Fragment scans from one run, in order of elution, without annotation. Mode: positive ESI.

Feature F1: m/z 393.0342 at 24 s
110.9757/3.25 | 138.9706/11.07 | 156.9809/100.00 |
157.9851/4.75 | 174.9915/87.01 | 175.9950/4.27 |
193.0024/53.03 | 194.0062/2.29 | 211.0119/5.61 |
256.9978/3.87 | 275.0076/27.81 | 276.0102/2.25 |
293.0173/10.96

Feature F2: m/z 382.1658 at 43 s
84.9606/7.77 | 138.0227/5.77 | 156.0335/9.39 |
174.0444/5.95 | 184.0283/93.26 | 185.0317/6.15 |
186.0305/2.94 | 192.0537/3.82 | 202.0388/100.00 |
203.0427/8.30 | 220.0495/36.57 | 283.0974/17.68 |
284.0984/3.29 | 301.1057/5.54

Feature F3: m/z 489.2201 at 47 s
132.0661/22.79 | 180.0677/4.04 | 195.0762/67.29 |
196.0746/6.97 | 213.0880/5.46 | 223.0715/100.00 |
224.0765/14.60 | 294.1470/6.82 | 322.1411/12.73

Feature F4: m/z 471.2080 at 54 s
122.0587/3.55 | 132.0658/13.15 | 195.0768/59.81 |
196.0813/6.12 | 223.0712/100.00 | 224.0743/19.96 |
233.1436/3.23 | 294.1437/10.53 | 322.1442/7.47 |
391.1938/3.31

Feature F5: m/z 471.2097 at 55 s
120.0428/2.44 | 122.0579/3.26 | 132.0656/10.15 |
133.0729/5.06 | 149.0690/4.27 | 166.0514/4.78 |
195.0767/55.08 | 196.0804/7.40 | 223.0723/100.00 |
224.0746/14.26 | 232.1434/4.78 | 260.1394/3.95 |
294.1428/8.32 | 322.1404/5.41

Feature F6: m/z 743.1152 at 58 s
105.0700/20.53 | 122.0972/19.03 | 622.0290/100.00 |
623.0327/14.25 | 624.0325/2.42 | 644.0077/7.95

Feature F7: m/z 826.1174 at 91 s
146.0602/4.24 | 188.0713/33.74 | 189.0736/3.80 |
205.0968/10.95 | 206.0996/3.08 | 249.0625/4.69 |
540.0128/2.60 | 622.0294/100.00 | 623.0369/12.71 |
624.0376/2.67

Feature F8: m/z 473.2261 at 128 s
116.0722/9.53 | 195.0764/67.04 | 196.0820/5.03 |
213.0867/3.20 | 223.0713/100.00 | 224.0758/9.03 |
232.1396/3.16 | 268.1675/2.94 | 276.1367/3.70 |
294.1430/10.29 | 322.1396/9.72

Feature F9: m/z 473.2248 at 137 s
70.0654/3.91 | 72.0810/3.11 | 116.0703/14.03 |
122.0586/3.34 | 161.0703/6.16 | 166.0490/3.28 |
167.0823/2.10 | 195.0763/67.92 | 196.0791/7.14 |
223.0716/100.00 | 224.0745/10.05 | 294.1458/11.79 |
322.1399/8.82

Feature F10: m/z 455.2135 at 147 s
70.0652/2.87 | 116.0709/12.21 | 122.0604/3.39 |
129.0993/3.20 | 161.0740/2.49 | 195.0763/53.32 |
196.0798/6.43 | 213.0864/2.75 | 223.0717/100.00 |
224.0731/10.66 | 232.1372/3.08 | 294.1463/8.34 |
322.1394/10.28

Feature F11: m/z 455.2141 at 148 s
116.0704/12.70 | 122.0597/2.23 | 161.0712/2.04 |
166.0504/2.84 | 195.0767/77.05 | 196.0790/7.94 |
213.0871/2.46 | 223.0713/100.00 | 224.0745/13.20 |
232.1447/3.51 | 294.1449/8.92 | 295.1495/2.13 |
322.1401/6.51

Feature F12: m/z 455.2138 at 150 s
116.0709/12.73 | 120.0451/2.10 | 122.0599/2.51 |
133.0754/2.24 | 161.0707/2.42 | 166.0506/4.11 |
195.0766/83.69 | 196.0799/9.48 | 213.0864/3.23 |
223.0713/100.00 | 224.0741/13.54 | 232.1439/3.57 |
294.1452/10.00 | 322.1405/7.04

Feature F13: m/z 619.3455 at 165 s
289.9461/7.24 | 331.9537/11.60 | 387.2040/13.49 |
393.9706/18.57 | 413.9783/11.89 | 415.9723/9.77 |
455.9875/16.47 | 457.9843/6.95 | 458.2759/17.37 |
475.9962/17.55 | 477.9891/35.52 | 540.0061/100.00 |
541.0121/7.64 | 558.0182/34.38

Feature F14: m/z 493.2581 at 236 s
126.0214/9.49 | 142.9385/100.00 | 144.1019/4.32 |
145.1008/5.41 | 160.9486/7.88 | 180.1038/4.75 |
206.0807/12.55 | 207.1374/6.00 | 367.2492/5.73 |
368.2456/5.02 | 371.2226/9.61 | 372.2264/4.39 |
375.1949/5.37 | 493.2563/14.78

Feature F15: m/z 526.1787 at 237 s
369.1743/3.81 | 387.1866/10.18 | 388.1856/2.63 |
405.1960/7.17 | 423.2082/6.65 | 467.1434/2.84 |
485.1502/52.49 | 486.1562/11.20 | 487.1526/4.56 |
503.1620/100.00 | 504.1664/23.24 | 505.1631/6.22 |
507.1499/2.89 | 521.1757/5.17

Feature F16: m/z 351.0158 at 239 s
129.0679/4.62 | 152.0706/4.62 | 153.0197/5.82 |
164.0716/45.58 | 165.0758/7.55 | 175.1161/4.33 |
178.0890/4.21 | 206.0862/5.65 | 215.0724/11.14 |
216.0677/3.92 | 224.0921/42.70 | 225.0930/4.79 |
271.0606/100.00 | 272.0623/12.38

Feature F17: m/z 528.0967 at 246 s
255.0658/21.00 | 256.0675/4.09 | 274.0381/40.89 |
275.0398/3.75 | 277.0474/100.00 | 278.0501/10.27 |
283.0443/27.81 | 284.0457/3.06 | 293.0131/3.78 |
295.0581/2.09 | 311.0246/5.33 | 329.0334/9.09

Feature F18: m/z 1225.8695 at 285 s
337.2524/2.89 | 355.2639/70.41 | 356.2673/19.38 |
373.2738/100.00 | 374.2770/22.74 | 375.2809/2.88 |
391.2845/15.71 | 392.2884/4.24 | 799.5739/4.02 |
800.5822/3.11 | 817.5844/5.85 | 818.5869/3.94

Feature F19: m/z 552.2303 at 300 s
393.2113/11.58 | 395.2268/84.28 | 396.2287/20.42 |
411.2206/16.06 | 413.2357/96.39 | 414.2417/30.59 |
431.2450/37.50 | 432.2504/11.00 | 493.1934/100.00 |
494.1951/27.47 | 509.1857/8.47 | 511.2036/76.42 |
512.2053/19.49 | 527.1977/8.69

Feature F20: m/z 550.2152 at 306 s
411.2210/27.91 | 412.2224/9.95 | 429.2329/29.47 |
430.2330/9.41 | 447.2422/67.68 | 448.2448/24.00 |
509.1874/47.66 | 510.1925/15.99 | 511.1885/7.05 |
527.1998/100.00 | 528.2042/30.96 | 529.2021/7.91 |
545.2103/30.59 | 546.2139/7.61

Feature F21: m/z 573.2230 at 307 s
142.9355/5.01 | 164.9217/10.98 | 166.0869/26.22 |
265.2029/3.26 | 283.0612/29.61 | 428.9895/3.30 |
445.2216/3.80 | 448.1377/100.00 | 449.1435/32.62 |
450.1518/6.64 | 500.2816/3.47 | 528.2131/3.22 |
536.2357/5.72

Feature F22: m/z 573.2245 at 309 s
164.9191/6.56 | 166.0863/37.33 | 283.0623/19.73 |
431.2536/3.43 | 432.2528/2.85 | 448.1393/100.00 |
449.0874/2.85 | 449.1435/33.91 | 450.1465/8.10 |
477.2521/2.82 | 495.1994/2.85 | 511.2110/3.17 |
512.2121/3.04 | 529.2228/3.36

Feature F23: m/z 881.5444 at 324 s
337.2532/3.48 | 339.2691/5.48 | 355.2632/100.00 |
356.2664/25.78 | 357.2792/54.69 | 358.2823/11.97 |
373.2742/64.84 | 374.2775/16.52 | 375.2836/3.16 |
391.2816/4.98

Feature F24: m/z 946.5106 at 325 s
141.0193/5.80 | 147.0650/4.33 | 203.1801/6.52 |
339.2693/8.02 | 357.2794/100.00 | 358.2828/25.15 |
359.2856/4.20 | 375.2901/6.13 | 405.3531/4.14 |
423.3625/30.62 | 424.3661/12.33 | 441.3726/29.37 |
442.3776/11.21 | 599.3939/4.91

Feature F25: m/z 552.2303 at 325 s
395.2268/65.72 | 396.2288/16.77 | 413.2373/100.00 |
414.2405/23.60 | 431.2492/32.89 | 493.1923/62.70 |
494.1963/22.20 | 511.2036/80.27 | 512.2066/25.15 |
513.2050/11.70 | 529.2151/80.13 | 530.2200/22.97 |
531.2114/8.77 | 547.2230/18.88

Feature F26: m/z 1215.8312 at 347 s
821.5251/2.78 | 823.5400/100.00 | 824.5433/54.25 |
825.5469/15.14 | 826.5456/2.83 | 827.5363/2.64

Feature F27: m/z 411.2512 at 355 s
107.0857/8.42 | 119.0865/18.07 | 121.1038/7.64 |
133.1018/8.68 | 145.1014/8.16 | 149.1342/8.55 |
155.0865/7.77 | 161.1312/7.90 | 197.1337/11.01 |
215.9302/7.71 | 225.1676/12.70 | 341.2441/7.19 |
395.2958/19.63 | 411.2482/100.00

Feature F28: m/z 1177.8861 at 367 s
339.2690/10.25 | 340.2724/2.63 | 357.2798/100.00 |
358.2828/45.78 | 359.2859/5.77 | 375.2898/32.47 |
376.2932/8.68 | 393.3005/4.00 | 767.5825/5.54 |
768.5860/3.02 | 785.5931/27.10 | 786.5966/15.81 |
787.6001/4.29

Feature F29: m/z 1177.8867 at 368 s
339.2690/12.02 | 340.2720/3.12 | 357.2798/100.00 |
358.2829/49.19 | 359.2858/6.24 | 375.2899/31.96 |
376.2936/8.43 | 393.3005/3.44 | 767.5829/5.07 |
768.5853/2.70 | 785.5928/24.40 | 786.5962/13.29 |
787.6002/3.63

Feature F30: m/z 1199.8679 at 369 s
357.2794/2.06 | 413.2668/18.63 | 414.2702/5.34 |
415.2828/100.00 | 416.2863/25.98 | 417.2894/4.16 |
433.2931/13.77 | 434.2972/3.65 | 807.5745/17.09 |
808.5783/9.05 | 809.5804/2.51

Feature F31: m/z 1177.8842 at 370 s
339.2699/7.56 | 355.2641/3.82 | 357.2794/100.00 |
358.2829/25.05 | 359.2855/3.42 | 373.2742/6.14 |
375.2891/13.66 | 376.2915/4.44 | 767.5840/2.25 |
784.5795/2.02 | 785.5905/9.07 | 786.5952/4.56

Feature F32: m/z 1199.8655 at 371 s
357.2774/3.14 | 413.2668/68.65 | 414.2680/12.95 |
415.2817/100.00 | 416.2863/24.08 | 417.2854/3.53 |
433.2915/12.34 | 434.2901/2.72 | 805.5538/3.03 |
807.5724/14.01 | 808.5758/9.31 | 809.5825/4.01

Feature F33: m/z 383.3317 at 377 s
85.0283/100.00 | 119.0876/9.07 | 133.1035/4.99 |
144.0999/11.20 | 327.2514/19.65 | 366.3271/4.93

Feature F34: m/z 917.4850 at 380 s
917.4813/100.00

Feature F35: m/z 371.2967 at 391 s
142.0042/13.42 | 144.0019/8.76 | 264.9838/10.24 |
283.2630/10.55 | 291.9947/17.21 | 293.0013/10.02 |
293.9985/10.28 | 294.9987/5.36 | 324.3268/5.94 |
327.9734/100.00 | 328.9766/11.62 | 329.9690/84.47 |
330.9702/7.11 | 331.9666/17.08

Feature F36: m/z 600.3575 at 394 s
559.3317/23.38 | 560.3348/6.17 | 561.3350/3.00 |
577.3427/100.00 | 578.3458/28.96 | 579.3473/7.21 |
595.3520/32.76 | 596.3568/14.11

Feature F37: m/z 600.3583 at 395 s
559.3292/25.27 | 560.3359/9.47 | 577.3422/100.00 |
578.3491/28.59 | 579.3529/6.63 | 595.3534/25.76 |
596.3559/17.49

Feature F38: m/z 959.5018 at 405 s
169.0527/4.84 | 959.4971/100.00

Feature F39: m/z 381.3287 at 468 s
111.0376/13.59 | 113.0168/5.52 | 127.0291/3.36 |
129.0479/27.15 | 130.0488/2.99 | 131.0280/3.58 |
145.0432/11.54 | 347.2814/3.40 | 363.3186/22.84 |
364.3234/5.82 | 365.3017/9.14 | 381.3290/100.00

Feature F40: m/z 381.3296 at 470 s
111.0360/12.82 | 113.0158/3.77 | 126.0581/3.37 |
127.0331/11.04 | 129.0477/40.21 | 131.0272/5.36 |
145.0418/18.80 | 146.0457/4.21 | 347.2854/10.20 |
363.3155/15.39 | 364.3199/5.68 | 365.2972/12.50 |
381.3268/100.00

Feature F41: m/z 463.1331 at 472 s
149.0471/7.16 | 207.0327/28.08 | 223.0633/56.84 |
224.0632/8.22 | 225.0434/86.52 | 226.0462/11.43 |
227.0433/6.26 | 267.0015/10.21 | 281.0523/41.65 |
282.0507/11.96 | 285.0110/8.87 | 299.0627/100.00 |
300.0646/30.18 | 355.0674/13.13

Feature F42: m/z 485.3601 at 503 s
184.8900/5.54 | 485.3602/100.00

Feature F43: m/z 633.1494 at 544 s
223.0629/4.24 | 225.0585/4.82 | 285.0138/2.58 |
287.0130/2.62 | 299.0615/3.73 | 300.0613/2.67 |
301.0601/2.94 | 343.0222/2.33 | 355.0695/6.41 |
356.0742/4.67 | 357.0672/8.90 | 358.0629/2.37 |
373.1006/2.76 | 633.1504/100.00

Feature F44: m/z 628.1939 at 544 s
223.0631/49.22 | 225.0427/19.42 | 266.9979/14.50 |
281.0502/21.31 | 285.0092/39.33 | 297.0836/9.64 |
299.0617/36.06 | 300.0633/14.77 | 355.0691/100.00 |
356.0701/39.36 | 357.0689/15.50 | 359.0300/21.58 |
371.1025/21.80 | 429.0883/12.00

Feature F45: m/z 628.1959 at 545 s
223.0622/51.46 | 225.0427/16.86 | 266.9995/18.64 |
281.0506/18.51 | 282.0514/11.77 | 285.0115/23.50 |
299.0626/42.43 | 341.0162/15.72 | 355.0719/100.00 |
356.0706/35.03 | 357.0707/17.69 | 359.0300/22.42 |
360.0297/11.27 | 371.1004/15.41

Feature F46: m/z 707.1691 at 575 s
73.0484/3.27 | 223.0621/4.71 | 224.0673/3.17 |
283.0460/3.33 | 285.0137/2.76 | 297.0808/3.11 |
300.0551/3.41 | 301.0604/4.61 | 355.0727/5.64 |
356.0698/7.03 | 357.0689/6.93 | 358.0638/3.15 |
372.1007/2.71 | 707.1682/100.00

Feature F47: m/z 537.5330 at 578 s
184.8806/4.05 | 256.2655/4.46 | 281.2960/12.98 |
282.2797/100.00 | 283.2828/27.34 | 284.2861/8.41 |
299.3049/14.47 | 300.3058/8.00 | 310.3098/5.95 |
311.2990/3.90 | 318.7899/6.82 | 355.0702/6.67 |
426.8014/3.95 | 499.2800/3.95

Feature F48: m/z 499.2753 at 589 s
270.3168/3.47 | 441.2154/4.20 | 497.3748/9.26 |
499.2751/100.00

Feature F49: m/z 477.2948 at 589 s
91.0518/4.54 | 147.1171/10.18 | 184.8866/5.69 |
253.0431/100.00 | 254.0461/15.15 | 271.0538/6.37 |
298.3492/5.01 | 307.1087/4.23 | 309.1045/63.04 |
310.1093/12.54 | 327.1132/4.54 | 365.1678/29.08 |
366.1714/9.66 | 461.2620/13.84

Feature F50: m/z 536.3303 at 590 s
253.0412/20.92 | 281.2941/23.44 | 282.2790/100.00 |
283.2849/15.03 | 299.3061/21.33 | 300.3057/6.17 |
309.1035/14.14 | 310.1123/6.26 | 365.1660/22.12 |
366.1707/9.78 | 381.7977/5.37 | 408.7898/9.30 |
426.7929/7.40 | 499.2713/9.34

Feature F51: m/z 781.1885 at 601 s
223.0637/5.35 | 281.0497/3.34 | 285.0095/3.47 |
299.0633/3.49 | 300.0625/3.86 | 301.0598/3.71 |
355.0696/14.60 | 356.0710/9.89 | 357.0690/12.07 |
359.0313/4.28 | 360.0273/3.62 | 373.0970/4.57 |
431.0881/2.80 | 781.1868/100.00

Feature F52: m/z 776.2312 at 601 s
223.0634/22.60 | 281.0508/16.44 | 285.0108/15.88 |
299.0621/28.34 | 300.0622/14.87 | 341.0173/19.84 |
355.0700/100.00 | 356.0691/35.69 | 357.0693/17.82 |
359.0290/30.42 | 360.0278/9.33 | 371.1005/28.61 |
429.0872/21.34 | 445.1200/11.38

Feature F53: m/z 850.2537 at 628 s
223.0638/14.71 | 281.0512/15.54 | 285.0104/13.46 |
297.0818/9.76 | 299.0620/28.25 | 341.0179/16.96 |
355.0696/100.00 | 356.0712/36.94 | 357.0689/17.09 |
359.0284/23.99 | 371.1009/33.13 | 372.1015/15.86 |
429.0900/21.24 | 445.1209/10.82

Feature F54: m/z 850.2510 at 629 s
223.0637/24.57 | 281.0508/14.25 | 285.0096/13.16 |
299.0617/28.20 | 341.0182/12.61 | 355.0703/100.00 |
356.0710/36.13 | 357.0671/17.80 | 359.0282/29.47 |
371.1013/31.27 | 372.1026/10.72 | 429.0900/19.90 |
430.0884/10.42 | 445.1206/10.62

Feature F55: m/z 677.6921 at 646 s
138.1284/15.08 | 166.1215/34.94 | 184.1346/28.96 |
240.2700/5.96 | 242.2834/27.10 | 270.3155/27.22 |
271.3188/5.12 | 407.3997/19.91 | 408.3844/13.33 |
409.3865/8.69 | 435.4296/10.00 | 436.4092/14.93 |
675.4675/6.01 | 677.6908/100.00

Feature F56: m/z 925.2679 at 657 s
223.0645/22.83 | 281.0502/16.92 | 285.0081/12.37 |
299.0616/24.94 | 341.0168/12.17 | 355.0695/100.00 |
356.0689/32.20 | 357.0693/20.37 | 359.0293/29.22 |
371.1003/43.19 | 372.1020/16.02 | 429.0886/32.98 |
445.1146/12.61 | 922.0128/23.56

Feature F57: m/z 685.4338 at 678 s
683.5305/4.07 | 685.4379/100.00

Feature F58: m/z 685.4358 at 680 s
683.4448/0.51 | 685.4364/100.00

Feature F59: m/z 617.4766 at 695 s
331.9540/2.13 | 539.9968/6.55 | 558.0193/3.72 |
559.5178/100.00 | 560.5199/36.84 | 561.5210/6.90 |
615.5828/7.88

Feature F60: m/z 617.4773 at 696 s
475.9861/4.02 | 477.9902/6.20 | 540.0097/6.67 |
558.0165/6.02 | 559.3377/2.09 | 559.5168/100.00 |
560.5201/34.86 | 561.5295/8.06 | 615.5871/5.00

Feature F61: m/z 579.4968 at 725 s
80.9496/6.27 | 90.9777/5.08 | 158.9640/4.92 |
184.8904/4.60 | 216.9274/4.16 | 218.9174/4.49 |
226.9538/5.30 | 315.1897/4.43 | 577.3943/4.11 |
579.4941/100.00

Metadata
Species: Acinonyx jubatus
Instrument: maXis
Preparation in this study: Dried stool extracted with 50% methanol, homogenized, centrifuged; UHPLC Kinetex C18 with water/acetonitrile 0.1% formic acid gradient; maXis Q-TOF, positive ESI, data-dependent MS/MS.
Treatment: Special Beef diet
Material: feces
Health: healthy
Study: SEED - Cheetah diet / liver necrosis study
